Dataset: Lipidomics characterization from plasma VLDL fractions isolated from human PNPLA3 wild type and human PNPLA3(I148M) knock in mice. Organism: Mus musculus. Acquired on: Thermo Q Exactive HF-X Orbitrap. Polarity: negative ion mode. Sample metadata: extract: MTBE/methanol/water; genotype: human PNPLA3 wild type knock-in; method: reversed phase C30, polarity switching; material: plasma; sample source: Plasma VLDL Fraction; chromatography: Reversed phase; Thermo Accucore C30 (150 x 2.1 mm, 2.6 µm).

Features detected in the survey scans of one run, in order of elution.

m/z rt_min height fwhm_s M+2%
512.8808 1.06 6.3e4 12 -
546.8429 1.06 5.5e4 7 -
244.9082 1.08 2.0e5 13 -
496.8687 1.08 1.7e5 11 -
544.8454 1.08 1.1e5 8 -
456.9158 1.08 6.2e4 14 -
578.8699 1.08 5.6e4 5 -
229.0507 1.08 5.3e4 6 -
246.9058 1.09 1.9e5 10 -
474.9268 1.09 1.0e5 11 -
442.8947 1.09 8.0e4 12 -
284.1141 1.09 7.6e4 9 -
239.0672 1.09 5.8e4 16 -
492.8745 1.11 1.5e5 12 -
528.8325 1.11 1.5e5 12 -
227.0926 1.11 6.5e4 7 -
289.0877 1.11 5.1e4 4 -
335.1289 1.12 6.5e4 4 -
247.1051 1.12 6.2e4 11 -
228.1601 1.12 6.2e4 7 -
229.9977 1.12 6.0e4 10 -
568.8935 1.14 5.6e4 13 -
229.0376 1.14 5.4e4 25 -
212.1007 1.14 5.1e4 6 -
361.9157 1.15 1.5e5 6 -
411.1608 1.15 1.3e5 14 -
363.9132 1.15 6.6e4 5 -
346.8599 1.15 6.1e4 7 -
299.0269 1.17 6.9e4 5 -
466.9450 1.17 6.7e4 75 -
458.8955 1.17 5.6e4 13 -
255.8224 1.18 2.1e5 14 -
447.1350 1.18 1.8e5 9 -
359.9188 1.18 1.3e5 8 -
383.1103 1.18 9.4e4 14 -
277.8218 1.18 8.2e4 12 -
227.0770 1.18 5.5e4 5 -
249.9639 1.18 5.4e4 7 -
269.1401 1.18 5.1e4 6 -
267.8480 1.20 1.1e5 14 -
221.0820 1.20 7.0e4 21 -
517.2024 1.20 6.9e4 13 -
333.1140 1.20 6.6e4 11 -
225.0080 1.20 5.4e4 12 -
273.8278 1.23 2.0e5 10 -
248.9450 1.23 1.9e5 14 -
236.9296 1.23 1.0e5 15 -
249.1170 1.23 5.0e4 11 -
275.8245 1.24 2.2e5 10 -
213.0555 1.24 1.2e5 16 -
253.1448 1.24 1.1e5 14 -
285.8535 1.24 7.4e4 14 -
258.1353 1.24 7.3e4 6 -
412.1640 1.24 6.0e4 14 -
295.1557 1.26 9.1e4 11 -
552.9426 1.26 6.2e4 14 -
219.0984 1.26 6.1e4 23 -
550.9451 1.26 5.4e4 25 -
201.1130 1.29 2.1e5 7 -
322.9711 1.30 1.2e5 9 -
324.9686 1.30 1.1e5 8 -
246.8528 1.30 7.3e4 21 -
227.0281 1.30 5.2e4 15 -
248.9538 1.32 2.2e5 15 -
249.0058 1.32 1.9e5 30 -
248.8504 1.32 6.6e4 27 -
272.8989 1.33 6.6e4 96 -
348.8572 1.33 6.3e4 8 -
297.9853 1.33 5.9e4 35 -
224.8034 1.35 1.1e5 40 -
348.0228 1.35 6.4e4 8 -
248.9495 1.36 1.5e5 26 -
333.0775 1.36 9.0e4 7 -
249.0021 1.38 1.7e5 14 -
265.0715 1.38 9.2e4 23 -
480.9609 1.38 6.6e4 22 -
249.9638 1.38 6.3e4 15 -
343.9951 1.38 6.0e4 13 -
221.1544 1.39 8.9e4 8 -
215.0511 1.41 7.1e4 5 -
215.1284 1.41 5.7e4 19 -
236.1056 1.42 1.2e5 9 -
249.0086 1.42 1.0e5 7 -
460.8919 1.42 5.0e4 6 -
409.1086 1.45 2.0e5 8 -
523.1016 1.45 1.5e5 7 -
317.0824 1.45 8.2e4 14 -
455.1145 1.45 5.0e4 6 -
275.8797 1.47 7.1e4 18 -
235.9332 1.47 5.4e4 43 -
325.0543 1.48 5.2e4 9 -
282.0986 1.50 8.3e4 8 -
262.9897 1.50 5.4e4 32 -
293.1402 1.53 9.5e4 8 -
226.9656 1.53 5.7e4 13 -
239.0672 1.54 5.6e4 52 -
248.9444 1.56 1.5e5 12 -
338.1250 1.56 6.4e4 12 -
356.9140 1.56 6.1e4 8 -
224.8953 1.57 8.0e4 22 -
794.9515 1.57 5.1e4 5 -
225.7957 1.59 1.3e5 28 -
542.8535 1.59 5.4e4 13 -
237.9308 1.62 6.3e4 7 -
552.9428 1.62 5.4e4 23 -
508.8930 1.62 5.2e4 20 -
249.0067 1.63 2.0e5 7 -
289.0876 1.65 1.1e5 8 -
582.9087 1.65 7.4e4 6 -
229.0375 1.65 5.9e4 12 -
235.9192 1.65 5.5e4 39 -
265.1483 1.66 2.2e5 12 -
219.0984 1.71 6.3e4 13 -
222.8976 1.72 1.2e5 78 -
249.0100 1.75 9.7e4 12 -
249.1195 1.77 5.8e4 46 -
259.9361 1.78 5.0e4 11 -
338.1252 1.80 7.0e4 9 -
233.1545 1.81 5.6e4 11 -
248.9495 1.83 1.6e5 30 -
250.9807 1.83 5.6e4 24 -
248.9407 1.84 1.8e5 13 -
229.0080 1.84 6.3e4 56 -
249.0021 1.86 1.9e5 12 -
249.2139 1.86 6.3e4 29 -
446.9063 1.86 5.0e4 14 -
309.1736 1.90 5.0e4 5 -
249.9636 1.92 5.5e4 18 -
359.9028 1.92 5.2e4 10 -
654.8259 1.95 5.9e4 19 -
312.1724 1.98 2.1e5 12 -
297.9853 1.98 5.4e4 10 -
492.8559 1.98 5.3e4 17 -
225.0133 1.99 9.3e4 15 -
552.9426 1.99 5.2e4 34 -
248.9433 2.00 1.9e5 37 -
249.0062 2.00 1.8e5 15 -
458.8949 2.02 6.3e4 48 -
313.1648 2.03 6.3e4 13 -
283.1918 2.06 1.1e5 9 -
844.9482 2.09 8.4e4 32 -
550.9453 2.09 5.0e4 19 -
247.1054 2.11 5.3e4 33 -
421.2273 2.11 5.0e4 4 -
249.1165 2.12 5.8e4 25 -
331.9733 2.14 5.6e4 14 -
297.9854 2.15 5.2e4 16 -
249.2140 2.18 6.3e4 15 -
508.8934 2.18 5.4e4 21 -
312.0429 2.20 8.5e4 10 -
346.9965 2.20 7.5e4 10 -
514.9216 2.27 8.3e4 88 -
237.9307 2.27 5.0e4 13 -
250.1602 2.29 5.2e4 37 -
219.0984 2.30 7.1e4 37 -
394.8911 2.30 6.6e4 14 -
359.9030 2.33 5.9e4 8 -
356.8881 2.39 6.3e4 37 -
226.8008 2.41 8.0e4 8 -
225.0091 2.42 9.3e4 16 -
225.8970 2.42 8.4e4 4 -
235.9192 2.44 6.2e4 66 -
227.0282 2.45 7.3e4 47 -
582.9088 2.45 5.8e4 26 -
624.8587 2.45 5.7e4 29 -
556.8713 2.45 5.0e4 12 -
362.8759 2.50 7.4e4 46 -
214.8793 2.50 5.2e4 37 -
304.9145 2.51 5.5e4 33 -
485.1398 2.52 8.2e4 11 -
262.9897 2.52 5.5e4 12 -
346.9970 2.54 5.1e4 24 -
249.0037 2.57 1.8e5 13 -
480.9610 2.58 5.3e4 18 -
248.7303 2.60 9.9e4 49 -
224.8951 2.60 6.8e4 10 -
247.1052 2.61 6.7e4 18 -
204.9565 2.61 6.4e4 156 -
227.9064 2.63 8.1e4 24 -
331.9729 2.63 5.0e4 29 -
456.8981 2.64 5.8e4 32 -
438.8082 2.66 5.2e4 7 -
378.9330 2.69 2.1e5 179 -
202.9180 2.69 5.2e4 6 -
230.9559 2.72 1.1e5 78 -
446.9061 2.72 6.4e4 16 -
486.9520 2.72 6.0e4 37 -
356.8884 2.75 6.7e4 27 -
304.9144 2.75 6.0e4 8 -
245.9890 2.75 5.7e4 17 -
238.0080 2.76 1.4e5 157 -
248.9494 2.78 1.4e5 9 -
212.9648 2.78 7.6e4 23 -
390.8219 2.79 8.8e4 45 -
384.9358 2.79 7.0e4 94 -
359.9028 2.79 5.5e4 5 -
248.8265 2.81 5.7e4 7 -
244.0552 2.81 5.1e4 30 -
248.8298 2.82 6.8e4 63 -
610.8428 2.84 5.8e4 26 -
